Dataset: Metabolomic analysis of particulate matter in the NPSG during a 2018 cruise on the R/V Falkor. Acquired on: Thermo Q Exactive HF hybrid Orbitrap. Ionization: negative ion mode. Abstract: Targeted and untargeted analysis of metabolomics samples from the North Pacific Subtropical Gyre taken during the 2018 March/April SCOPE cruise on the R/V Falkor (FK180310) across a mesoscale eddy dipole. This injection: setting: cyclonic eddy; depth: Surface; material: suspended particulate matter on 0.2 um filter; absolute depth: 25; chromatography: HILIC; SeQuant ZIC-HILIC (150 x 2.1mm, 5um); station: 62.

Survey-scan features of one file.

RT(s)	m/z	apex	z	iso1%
352	293.161	1.0e5	-	-
352	125.060	7.5e4	-	-
353	199.097	1.7e5	-	-
353	290.133	1.4e5	-	-
354	329.161	1.4e5	-	-
355	215.165	1.1e5	-	-
355	166.050	9.4e4	-	-
356	60.957	2.1e5	-	-
356	111.055	1.6e5	-	-
356	83.049	1.3e5	-	-
356	205.159	7.2e4	-	-
358	121.040	1.2e5	-	-
358	93.008	1.1e5	-	-
358	125.035	1.1e5	-	-
359	162.041	2.3e5	-	-
359	154.947	1.9e5	-	-
360	247.119	1.7e5	-	-
360	138.066	1.5e5	-	-
360	257.140	1.4e5	-	-
360	185.118	1.0e5	-	-
360	78.918	1.0e5	-	-
360	99.019	9.7e4	-	-
360	135.030	9.5e4	-	-
360	111.019	9.1e4	-	-
360	172.957	4.3e5	-	-
360	134.035	2.9e5	-	-
360	131.035	2.4e5	-	-
360	65.997	2.3e5	-	-
360	65.013	2.0e5	-	-
360	186.078	1.9e5	-	-
360	293.176	1.5e5	-	-
360	95.024	1.3e5	-	-
361	61.027	2.1e5	-	-
361	84.008	1.6e5	-	-
361	60.978	1.3e5	-	-
361	155.999	9.4e4	-	-
362	126.997	5.7e5	-	-
362	199.061	7.1e4	-	-
363	60.870	4.4e5	-	-
363	60.973	1.5e5	-	-
363	126.986	1.3e5	-	-
364	120.056	4.2e5	-	-
364	151.062	1.8e5	-	-
364	198.078	1.5e5	-	-
364	144.056	1.5e5	-	-
364	146.071	1.3e5	-	-
364	287.151	1.1e5	-	-
364	405.213	9.4e4	-	-
365	325.185	1.0e5	-	-
365	231.124	7.4e4	-	-
366	61.017	5.8e5	-	-
366	60.967	5.6e5	-	-
366	139.016	2.9e5	-	-
366	61.027	2.9e5	-	-
366	157.015	1.0e5	-	-
366	403.198	8.8e4	-	-
368	200.173	1.1e5	-	-
368	373.187	7.6e4	-	-
369	227.360	1.6e5	-	-
369	213.073	9.6e4	-	-
370	260.122	8.4e4	-	-
371	331.177	1.4e5	-	-
371	227.092	1.4e5	-	-
371	203.082	1.3e5	-	-
371	114.019	8.8e4	-	-
371	117.055	1.2e5	-	-
371	229.072	1.1e5	-	-
372	157.086	1.2e5	-	-
373	199.134	1.2e5	-	-
374	114.935	4.7e5	-	-
374	99.019	9.0e4	-	-
374	146.071	8.9e4	-	-
375	331.140	1.3e5	-	-
376	61.017	4.7e5	-	-
376	233.103	2.8e5	-	-
376	214.081	1.5e5	-	-
376	98.024	1.5e5	-	-
376	100.039	1.2e5	-	-
376	301.166	1.1e5	-	-
376	215.165	9.3e4	-	-
376	167.071	8.2e4	-	-
377	136.039	1.5e5	-	-
377	290.133	1.1e5	-	-
377	125.060	1.1e5	-	-
378	79.956	1.0e5	-	-
379	231.124	1.1e5	-	-
381	61.003	4.0e5	-	-
381	189.113	7.7e4	-	-
381	81.045	2.5e5	-	-
381	261.098	1.1e5	-	-
381	170.996	1.0e5	-	-
382	65.997	3.1e5	-	-
382	135.944	2.8e5	-	-
382	138.066	1.8e5	-	-
382	60.974	1.7e5	-	-
382	111.044	1.7e5	-	-
382	114.019	1.6e5	-	-
382	249.098	1.5e5	-	-
382	111.019	1.3e5	-	-
383	92.024	4.6e5	-	-
383	65.013	3.4e5	-	-
383	162.067	1.7e5	-	-
383	227.359	1.5e5	-	-
383	287.114	9.8e4	-	-
384	64.000	1.6e5	-	-
384	299.150	1.1e5	-	-
385	60.870	5.5e5	-	-
385	124.050	2.3e5	-	-
385	133.051	2.0e5	-	-
385	110.035	1.6e5	-	-
385	136.991	1.4e5	-	-
385	301.129	1.4e5	-	-
385	123.044	8.2e4	-	-
386	60.957	3.1e5	-	-
386	217.072	1.5e5	-	-
387	185.118	8.0e4	-	-
388	242.078	1.5e5	-	-
388	100.039	8.2e4	-	-
389	319.140	1.1e5	-	-
389	373.187	9.1e4	-	-
390	61.998	1.9e5	-	-
390	165.019	1.7e5	-	-
390	301.166	1.2e5	-	-
390	169.050	8.0e4	-	-
391	102.055	8.8e4	-	-
392	157.086	1.5e5	-	-
392	247.082	1.2e5	-	-
392	61.037	9.9e4	-	-
392	60.870	5.3e5	-	-
393	61.027	2.4e5	-	-
393	61.010	1.2e5	-	-
393	231.123	1.0e5	-	-
393	329.161	9.7e4	-	-
394	134.960	2.7e5	-	-
395	68.013	3.5e5	-	-
395	97.040	1.3e5	-	-
395	245.140	1.2e5	-	-
396	82.029	3.9e5	-	-
396	107.043	3.2e5	-	-
396	118.040	2.6e5	-	-
396	107.024	2.2e5	-	-
396	138.066	2.0e5	-	-
396	133.051	2.0e5	-	-
396	263.114	1.9e5	-	-
396	146.071	1.6e5	-	-
396	125.035	1.4e5	-	-
396	363.167	1.1e5	-	-
396	113.035	9.6e4	-	-
396	331.140	9.4e4	-	-
396	331.177	9.0e4	-	-
397	61.009	1.4e5	-	-
397	117.091	7.9e4	-	-
398	129.055	4.5e5	-	-
398	307.140	2.3e5	-	-
398	93.008	1.3e5	-	-
398	261.098	9.6e4	-	-
399	133.015	3.6e5	-	-
399	155.001	2.0e5	-	-
399	60.016	1.1e5	-	-
399	305.125	1.1e5	-	-
400	190.022	3.3e5	-	-
400	227.363	1.9e5	-	-
400	160.097	1.8e5	-	-
400	403.198	9.3e4	-	-
401	61.017	4.0e5	-	-
401	151.039	9.0e4	-	-
401	98.024	2.4e5	-	-
401	85.998	1.6e5	-	-
401	101.034	1.6e5	-	-
401	74.024	1.3e5	-	-
401	157.015	1.0e5	-	-
402	121.051	4.1e5	-	-
402	82.040	3.6e5	-	-
402	133.051	2.4e5	-	-
402	61.010	1.3e5	-	-
402	227.201	1.1e5	-	-
402	108.056	1.1e5	-	-
403	189.040	9.3e4	-	-
404	113.060	1.8e5	-	-
404	78.918	1.5e5	-	-
404	191.092	1.2e5	-	-
405	311.169	1.3e5	-	-
405	170.996	1.0e5	-	-
405	127.075	7.5e4	-	-
406	203.056	1.2e5	-	-
409	227.363	1.3e5	-	-
409	117.091	9.4e4	-	-
409	200.173	7.9e4	-	-
410	106.980	1.2e5	-	-
410	100.039	1.0e5	-	-
410	77.968	8.1e4	-	-
411	60.870	5.7e5	-	-
411	117.055	1.2e5	-	-
411	114.935	5.2e5	-	-
411	61.009	2.0e5	-	-
411	75.008	2.0e5	-	-
411	96.056	1.1e5	-	-
412	61.027	2.6e5	-	-
413	60.974	1.4e5	-	-
413	194.905	8.3e4	-	-
413	336.328	7.9e4	-	-
414	129.055	4.8e5	-	-
414	103.039	1.7e5	-	-
414	245.140	1.0e5	-	-
415	122.035	2.4e5	-	-
415	172.062	9.9e4	-	-
415	373.187	8.8e4	-	-
416	61.036	2.2e5	-	-
416	125.899	9.3e4	-	-
417	122.060	9.3e4	-	-
417	157.015	8.5e4	-	-
418	121.028	1.5e5	-	-
418	60.016	1.5e5	-	-
419	71.013	1.5e5	-	-
419	166.050	1.1e5	-	-
419	203.056	1.0e5	-	-
419	249.098	9.0e4	-	-
420	123.901	1.8e5	-	-
420	287.114	1.7e5	-	-
420	151.025	4.4e5	-	-
420	116.071	1.5e5	-	-
420	325.184	9.6e4	-	-
421	85.028	2.3e5	-	-
421	146.071	1.5e5	-	-
422	140.965	5.1e5	-	-
422	129.018	4.3e5	-	-
422	560.876	2.5e5	-	-
422	80.011	2.3e5	-	-
422	172.976	2.3e5	-	-
422	111.019	1.9e5	-	-
422	261.135	1.5e5	-	-
422	257.140	1.3e5	-	-
422	96.008	1.1e5	-	-
422	215.129	7.9e4	-	-
423	60.870	6.0e5	-	-
423	61.005	1.3e5	-	-
423	180.957	1.1e5	-	-
423	275.150	1.0e5	-	-
424	90.009	2.0e5	-	-
424	315.146	1.2e5	-	-
425	161.045	3.2e5	-	-
425	124.121	1.6e5	-	-
426	127.075	1.1e5	-	-
426	249.098	1.1e5	-	-
426	238.948	9.2e4	-	-
426	331.177	8.6e4	-	-
427	82.029	5.8e5	-	-
427	68.013	5.5e5	-	-
427	82.040	5.4e5	-	-
427	81.045	4.6e5	-	-
427	148.051	4.4e5	-	-
427	157.051	3.9e5	-	-
427	150.066	3.6e5	-	-
427	131.035	3.2e5	-	-
427	163.062	3.2e5	-	-
427	114.019	2.9e5	-	-
427	186.078	2.9e5	-	-
427	190.974	2.8e5	-	-
427	111.055	2.7e5	-	-
427	133.051	2.4e5	-	-
427	198.078	2.2e5	-	-
427	138.066	2.1e5	-	-
427	96.056	1.6e5	-	-
427	108.019	1.6e5	-	-
427	99.019	1.4e5	-	-
427	389.183	8.5e4	-	-
428	61.027	2.7e5	-	-
428	137.940	1.4e5	-	-
428	183.067	7.6e4	-	-
430	61.017	4.4e5	-	-
430	61.009	1.7e5	-	-
430	335.172	1.6e5	-	-
430	156.942	9.0e4	-	-
430	118.040	2.6e5	-	-
431	185.154	1.5e5	-	-
431	100.039	9.3e4	-	-
432	65.013	5.7e5	-	-
432	92.024	5.5e5	-	-
432	105.045	4.4e5	-	-
432	136.051	3.6e5	-	-
432	134.035	3.5e5	-	-
432	95.024	2.7e5	-	-
432	110.035	2.5e5	-	-
432	147.067	2.4e5	-	-
432	124.051	2.1e5	-	-
432	146.035	1.6e5	-	-
432	192.972	1.5e5	-	-
432	93.008	1.5e5	-	-
432	202.073	1.0e5	-	-
433	134.960	3.2e5	-	-
433	117.055	1.0e5	-	-
433	303.145	8.1e4	-	-
434	144.056	1.6e5	-	-
434	213.073	9.2e4	-	-
434	206.952	8.9e4	-	-
435	84.008	1.4e5	-	-
435	198.956	7.6e4	-	-
436	60.982	6.1e5	-	-
436	155.001	3.2e5	-	-
436	61.017	1.9e5	-	-
439	60.870	5.9e5	-	-
440	219.124	9.0e4	-	-
440	60.957	2.3e5	-	-
440	119.034	1.5e5	-	-
441	191.975	1.5e5	-	-
441	282.085	1.1e5	-	-
442	299.685	3.6e5	-	-
442	252.884	3.0e5	-	-
443	61.027	2.3e5	-	-
443	122.035	2.0e5	-	-
443	163.062	1.4e5	-	-
443	247.119	1.0e5	-	-
444	87.044	3.7e5	-	-
444	61.027	2.7e5	-	-
444	171.847	1.4e5	-	-
445	305.125	9.3e4	-	-
446	84.008	1.3e5	-	-
447	61.003	2.1e5	-	-
447	60.974	1.8e5	-	-
447	185.154	1.3e5	-	-
447	171.138	1.2e5	-	-
448	304.681	2.6e5	-	-
448	306.678	1.9e5	-	-
448	61.009	1.7e5	-	-
449	158.844	2.0e5	-	-
449	307.678	1.9e5	-	-
450	100.039	9.4e4	-	-
450	117.091	1.1e5	-	-
451	392.820	4.7e5	-	-
451	82.040	3.4e5	-	-
451	254.882	2.9e5	-	-
451	148.961	2.1e5	-	-
451	60.976	1.9e5	-	-
451	165.019	1.2e5	-	-
451	275.114	1.1e5	-	-
452	390.822	3.5e5	-	-
452	394.818	1.8e5	-	-
452	178.844	1.8e5	-	-
452	249.098	1.0e5	-	-
453	136.909	9.4e4	-	-
454	266.735	3.5e5	-	-
454	177.077	3.1e5	-	-
454	189.077	2.7e5	-	-
454	260.741	2.5e5	-	-
454	81.045	2.4e5	-	-
454	308.676	1.2e5	-	-
454	227.092	8.9e4	-	-
455	121.051	6.0e5	-	-
455	130.040	5.9e5	-	-
455	92.024	5.6e5	-	-
455	65.013	5.5e5	-	-
455	131.035	5.5e5	-	-
455	118.040	5.1e5	-	-
455	157.051	4.8e5	-	-
455	133.051	4.8e5	-	-
455	163.062	4.3e5	-	-
455	148.051	4.2e5	-	-
455	134.035	4.2e5	-	-
455	122.035	4.1e5	-	-
455	150.066	3.7e5	-	-
455	175.061	3.5e5	-	-
455	136.051	3.3e5	-	-
455	123.055	3.2e5	-	-
455	186.078	2.9e5	-	-
455	96.911	2.6e5	-	-
455	173.082	2.5e5	-	-
455	162.066	2.4e5	-	-
455	180.841	1.9e5	-	-
455	187.061	1.8e5	-	-
455	183.067	1.6e5	-	-
455	60.978	1.4e5	-	-
455	119.034	1.3e5	-	-
455	221.896	1.3e5	-	-
456	61.018	2.6e5	-	-
456	60.016	1.3e5	-	-
457	291.145	1.2e5	-	-
457	229.108	1.2e5	-	-
459	224.763	6.2e5	-	-
459	134.981	4.3e5	-	-
459	169.849	3.5e5	-	-
459	220.767	2.7e5	-	-
459	94.913	2.1e5	-	-
459	302.683	2.1e5	-	-
459	61.003	2.0e5	-	-
459	196.897	1.5e5	-	-
459	138.066	1.5e5	-	-
459	111.019	1.3e5	-	-
460	60.957	2.9e5	-	-
460	95.024	2.1e5	-	-
460	227.357	1.8e5	-	-
460	136.076	1.5e5	-	-
460	201.113	1.9e5	-	-
461	244.083	1.6e5	-	-
462	156.000	2.3e5	-	-
463	167.851	3.0e5	-	-
463	227.360	2.2e5	-	-
463	111.055	1.4e5	-	-
463	414.163	1.2e5	-	-
464	218.896	1.1e5	-	-
465	61.017	5.6e5	-	-
